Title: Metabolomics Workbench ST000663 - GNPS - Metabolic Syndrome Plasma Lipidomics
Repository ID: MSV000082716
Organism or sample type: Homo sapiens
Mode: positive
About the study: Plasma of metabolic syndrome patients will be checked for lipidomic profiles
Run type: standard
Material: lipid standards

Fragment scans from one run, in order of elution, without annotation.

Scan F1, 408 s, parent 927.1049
ProductMz: 341.0180 355.0693 356.0703 357.0674 371.1016 372.1021 373.1001 429.0882 430.0895 431.0874 432.0881 446.1223 447.1187 892.2261
Relative intensity: 238 635 659 505 556 498 460 316 415 380 299 290 306 1000

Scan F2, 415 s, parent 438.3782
ProductMz: 133.0824 149.0230 155.0288 187.9199 229.9300 239.1510 256.9652 257.9692 274.9671 290.0108 397.2953 415.3040 421.2590 421.3508
Relative intensity: 407 287 183 443 178 1000 565 378 292 250 820 239 784 934

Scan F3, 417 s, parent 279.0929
ProductMz: 98.9757 116.9852 149.0215 158.9967 159.0319 173.0608 177.0086 177.0422 201.0493 219.0191 219.0532 237.0301 237.0690 279.0948
Relative intensity: 920 114 456 768 275 77 265 105 375 204 243 81 95 1000

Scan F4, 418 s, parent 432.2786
ProductMz: 133.0847 133.0916 415.2350 415.2614 415.3156 432.2846
Relative intensity: 94 31 166 524 55 1000

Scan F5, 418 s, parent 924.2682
ProductMz: 223.0617 266.9955 281.0493 297.0833 326.9656 341.0165 355.0685 371.1017 429.0881 445.1169 503.1113 519.1319 889.2294 924.2656
Relative intensity: 32 25 72 29 16 75 198 234 211 117 25 20 123 1000

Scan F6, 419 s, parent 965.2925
ProductMz: 59.0641 778.8242 945.1154 965.2968
Relative intensity: 99 12 52 1000

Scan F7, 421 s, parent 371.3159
ProductMz: 59.0624 101.0628 164.9509 166.9515 194.9538 266.9841 268.2588 268.9785 354.2168 354.3603
Relative intensity: 131 46 136 333 212 99 74 1000 143 114

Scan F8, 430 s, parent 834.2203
ProductMz: 223.0620 267.0049 281.0520 299.0647 341.0180 355.0707 359.0301 371.1000 429.0893 445.1210 834.2176
Relative intensity: 38 14 69 30 58 301 22 302 106 171 1000

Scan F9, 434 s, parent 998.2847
ProductMz: 223.0631 266.9988 281.0511 297.0832 299.0617 341.0180 355.0703 371.1017 429.0891 445.1208 503.1075 519.1362 963.2498 998.2883
Relative intensity: 20 21 78 23 19 86 288 310 233 203 118 42 180 1000

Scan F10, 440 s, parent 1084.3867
ProductMz: 102.1269 102.1343
Relative intensity: 1000 360

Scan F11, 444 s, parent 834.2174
ProductMz: 207.0303 223.0596 266.9964 281.0493 297.0828 299.0600 341.0171 355.0692 371.0994 429.0898 445.1186 447.1009 834.2192
Relative intensity: 15 34 34 45 46 19 82 365 356 169 173 19 1000

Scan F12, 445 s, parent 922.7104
ProductMz: 143.0143 329.2115 391.2823 515.4110 532.4392 922.7145
Relative intensity: 58 202 103 1000 729 88

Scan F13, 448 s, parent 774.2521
ProductMz: 223.0662 266.9980 281.0530 297.0874 341.0179 355.0690 359.0262 371.1012 429.0908 445.1197 503.0875 519.1313 774.2517
Relative intensity: 15 36 77 34 89 356 19 343 142 195 15 39 1000

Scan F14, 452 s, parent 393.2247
ProductMz: 72.0915 149.0231 150.0282 151.0287 167.0320 169.0383 272.9319 280.1490 281.1680 348.3343
Relative intensity: 50 1000 556 485 268 103 65 50 83 74

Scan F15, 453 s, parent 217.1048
ProductMz: 98.9768 115.9509 129.0671 155.0690 157.0163 173.0789 217.1057
Relative intensity: 384 38 27 87 205 139 1000

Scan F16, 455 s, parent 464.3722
ProductMz: 74.0981 88.1102 149.0211 149.0513 165.0417 214.9585 279.9792 299.9411 341.0218 343.0223 429.0849 431.0888 447.1231 464.3748
Relative intensity: 823 160 208 69 73 83 95 328 175 351 432 197 120 1000

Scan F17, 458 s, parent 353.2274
ProductMz: 183.0382 232.9194 353.2306
Relative intensity: 12 13 1000

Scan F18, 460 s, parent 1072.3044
ProductMz: 267.0001 281.0510 297.0828 341.0181 355.0706 359.0289 371.1015 429.0883 445.1200 503.1059 519.1382 577.1252 1037.2678 1072.3060
Relative intensity: 14 54 15 54 242 14 232 165 166 80 29 23 179 1000

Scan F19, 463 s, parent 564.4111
ProductMz: 97.0996 174.9891 192.9964 361.1839 547.3856 564.4056
Relative intensity: 180 83 116 1000 951 569

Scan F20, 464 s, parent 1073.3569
ProductMz: 281.0515 341.0181 342.0192 355.0699 356.0715 371.1010 372.1018 429.0883 430.0889 445.1207 446.1215 503.1067 504.1089 1038.2686
Relative intensity: 234 215 130 1000 512 891 496 530 412 563 403 235 209 984

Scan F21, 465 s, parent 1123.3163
ProductMz: 69.0450 1062.1696
Relative intensity: 297 1000

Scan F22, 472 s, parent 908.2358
ProductMz: 223.0643 267.0001 281.0509 297.0834 299.0602 341.0182 355.0695 371.1018 429.0884 445.1205 503.1090 519.1357 521.1136 908.2372
Relative intensity: 18 22 54 26 21 61 241 243 123 157 27 36 16 1000

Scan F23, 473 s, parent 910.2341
ProductMz: 341.0180 355.0696 356.0687 357.0677 371.0998 372.1035 373.0969 429.0884 430.0896 431.0869 445.1199 446.1155 447.1161 910.2373
Relative intensity: 44 135 61 83 130 55 86 52 36 51 70 46 76 1000

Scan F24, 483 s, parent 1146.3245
ProductMz: 221.0842 266.9987 281.0509 341.0175 355.0699 371.1010 429.0881 445.1190 503.1066 519.1376 577.1243 1095.2538 1111.2849 1146.3229
Relative intensity: 12 12 41 46 190 182 159 134 56 26 15 13 152 1000

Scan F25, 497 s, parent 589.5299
ProductMz: 59.0643 425.0721 589.5236
Relative intensity: 169 23 1000

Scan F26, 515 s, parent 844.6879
ProductMz: 201.0314 219.1760 243.0788 351.1358 407.1965 463.2574 589.3948 645.4604 827.6655 844.6883
Relative intensity: 54 89 161 199 195 50 113 101 1000 343

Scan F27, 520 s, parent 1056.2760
ProductMz: 267.0014 281.0499 297.0821 299.0625 341.0163 355.0694 359.0288 371.1012 415.0380 429.0891 445.1192 503.1069 519.1353 1056.2732
Relative intensity: 8 30 13 8 34 146 8 189 8 86 131 20 26 1000

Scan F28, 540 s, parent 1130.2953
ProductMz: 266.9975 281.0511 297.0815 341.0162 355.0696 371.1003 429.0881 445.1183 503.1048 519.1396 1130.2915
Relative intensity: 10 28 12 41 123 162 80 122 17 23 1000

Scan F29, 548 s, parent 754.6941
ProductMz: 88.1124 754.6888
Relative intensity: 336 1000

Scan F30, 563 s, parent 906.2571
ProductMz: 221.0843 225.0446 281.0522 295.1018 299.0604 341.0183 355.0703 359.0291 400.9845 429.0889 503.1078 577.1338 889.2322 906.2551
Relative intensity: 29 8 37 18 10 47 126 9 10 171 10 10 13 1000

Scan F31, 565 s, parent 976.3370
ProductMz: 88.1126 976.3305
Relative intensity: 330 1000

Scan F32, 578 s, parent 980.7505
ProductMz: 291.2311 655.4920 963.7262 980.7531
Relative intensity: 83 120 1000 210

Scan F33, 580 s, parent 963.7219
ProductMz: 291.2314 347.2588 655.4926 945.6990 960.6546 963.7241
Relative intensity: 100 20 118 6 5 1000

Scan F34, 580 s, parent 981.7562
ProductMz: 291.2314 655.4935 656.4960 964.7313 981.7567
Relative intensity: 65 46 79 1000 231

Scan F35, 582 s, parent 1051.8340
ProductMz: 88.0781 88.1136 89.1152 973.4958 985.7205 985.7537 990.6473 991.5670 991.6172 991.6914 1000.7883 1000.8419 1016.8567 1051.8375
Relative intensity: 13 121 30 21 32 43 21 43 27 43 140 84 98 1000

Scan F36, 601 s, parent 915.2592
ProductMz: 266.9973 281.0532 297.0809 299.0631 341.0178 355.0684 371.1004 415.0373 429.0871 445.1165 503.1014 915.2620
Relative intensity: 47 242 38 38 186 635 578 45 209 277 49 1000

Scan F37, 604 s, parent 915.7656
ProductMz: 281.0426 341.0145 355.0676 355.0967 356.0665 371.0989 372.0963 429.0926 430.0927 445.1183 880.5687 898.5860 898.6483 915.7687
Relative intensity: 75 74 154 66 102 149 90 150 58 94 63 56 56 1000

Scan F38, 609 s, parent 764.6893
ProductMz: 88.1135 102.1286 764.6870
Relative intensity: 218 146 1000

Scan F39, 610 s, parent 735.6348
ProductMz: 59.0622 510.7867 735.6330
Relative intensity: 154 52 1000

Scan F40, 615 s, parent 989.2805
ProductMz: 223.0637 266.9973 281.0496 297.0824 299.0583 341.0157 355.0695 371.1000 429.0870 445.1174 503.1026 519.1296 519.1453 989.2855
Relative intensity: 52 57 114 51 43 110 493 442 248 230 84 37 41 1000

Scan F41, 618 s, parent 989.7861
ProductMz: 341.0233 355.0683 356.0746 371.0975 429.0898 445.1217 852.5203 908.5143 908.5394 926.5513 926.5828 954.6033 954.6304 989.7847
Relative intensity: 142 341 125 372 151 219 109 169 163 101 164 128 103 1000

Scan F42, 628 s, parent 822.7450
ProductMz: 521.4608 523.4769 535.4796 549.4858 551.4981 551.5152 563.5103 577.5175 822.7557
Relative intensity: 77 94 22 556 173 97 34 186 1000

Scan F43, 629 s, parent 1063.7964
ProductMz: 223.0629 266.9996 281.0497 297.0819 341.0112 355.0713 371.1044 429.0780 430.0938 445.1211 503.1036 519.1300 1003.5585 1063.8047
Relative intensity: 64 86 88 99 88 438 401 94 114 136 107 109 121 1000

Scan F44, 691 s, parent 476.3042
ProductMz: 88.1144 133.0896 177.1113 459.2808 476.3051
Relative intensity: 35 114 33 279 1000

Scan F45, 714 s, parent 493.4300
ProductMz: 102.1284 103.1317
Relative intensity: 1000 300

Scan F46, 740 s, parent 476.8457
ProductMz: 441.3231 459.2862
Relative intensity: 238 1000

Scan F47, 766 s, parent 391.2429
ProductMz: 149.0233 167.0336 279.1593
Relative intensity: 1000 159 99

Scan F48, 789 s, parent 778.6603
ProductMz: 221.0470 237.0431 473.3290 479.3078 491.3429 507.3419 725.6030 731.5865 743.6198 761.6285 778.6579
Relative intensity: 114 109 119 49 211 50 67 64 1000 287 847

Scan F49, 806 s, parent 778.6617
ProductMz: 221.0469 237.0416 473.3307 479.3065 491.3365 725.6044 743.6218 761.6376 778.6543
Relative intensity: 132 132 162 75 213 55 1000 220 836

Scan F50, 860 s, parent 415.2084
ProductMz: 88.1111 128.9547 132.9893 182.0559 251.1083 276.8913 295.1932 302.1407 303.1382 354.8306 354.8931 354.9370 355.2189 415.2078
Relative intensity: 68 66 33 19 69 72 50 75 75 109 27 54 54 1000

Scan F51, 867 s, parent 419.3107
ProductMz: 71.0891 85.1001 127.1468 149.0229 256.9962 275.0158 293.1755 298.9513 358.9404 358.9618
Relative intensity: 147 137 112 1000 597 247 85 172 282 282

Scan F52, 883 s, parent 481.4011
ProductMz: 88.1128 89.1170 90.1232 198.9589 256.9609 257.0012 275.0089 300.9902 311.1321 338.9623 361.0206 379.0060 413.2589 421.0488
Relative intensity: 1000 480 94 175 119 417 370 129 218 91 283 241 201 153

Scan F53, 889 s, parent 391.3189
ProductMz: 149.0230 167.0332 279.1590
Relative intensity: 1000 135 85

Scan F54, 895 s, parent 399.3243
ProductMz: 180.9772 234.9501 256.9634 338.9663 356.9773 381.3149 399.3203
Relative intensity: 68 42 339 1000 391 90 616

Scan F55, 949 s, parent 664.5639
ProductMz: 377.2471 495.2620 496.2705 552.3316 608.3929 629.5160 629.5353 647.5482 664.5718
Relative intensity: 58 100 332 526 405 225 75 835 1000

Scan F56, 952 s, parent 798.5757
ProductMz: 149.0233 167.0345 279.1600 391.2849 408.3065 798.5866
Relative intensity: 151 63 90 1000 44 128

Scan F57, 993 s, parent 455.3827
ProductMz: 88.1124 102.1294 413.2627 414.2681 455.3858
Relative intensity: 52 48 113 1000 158

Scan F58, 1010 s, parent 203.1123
ProductMz: 82.9989 84.0081 101.0080 101.9501 111.0038 119.0203 125.0194 143.0193 143.0529 161.0639 161.0910 161.9696
Relative intensity: 728 60 1000 247 120 258 55 88 537 466 62 114

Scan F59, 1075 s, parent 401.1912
ProductMz: 88.1150 198.8990 218.9132 284.8531 289.0593 291.1967 297.0334 298.8641 301.1429 321.0465 340.8980 356.8759 401.1970
Relative intensity: 124 49 23 39 158 53 13 27 81 28 43 29 1000

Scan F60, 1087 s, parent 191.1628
ProductMz: 59.0503 112.9217 132.9561 135.0932 136.0924
Relative intensity: 964 1000 651 219 658
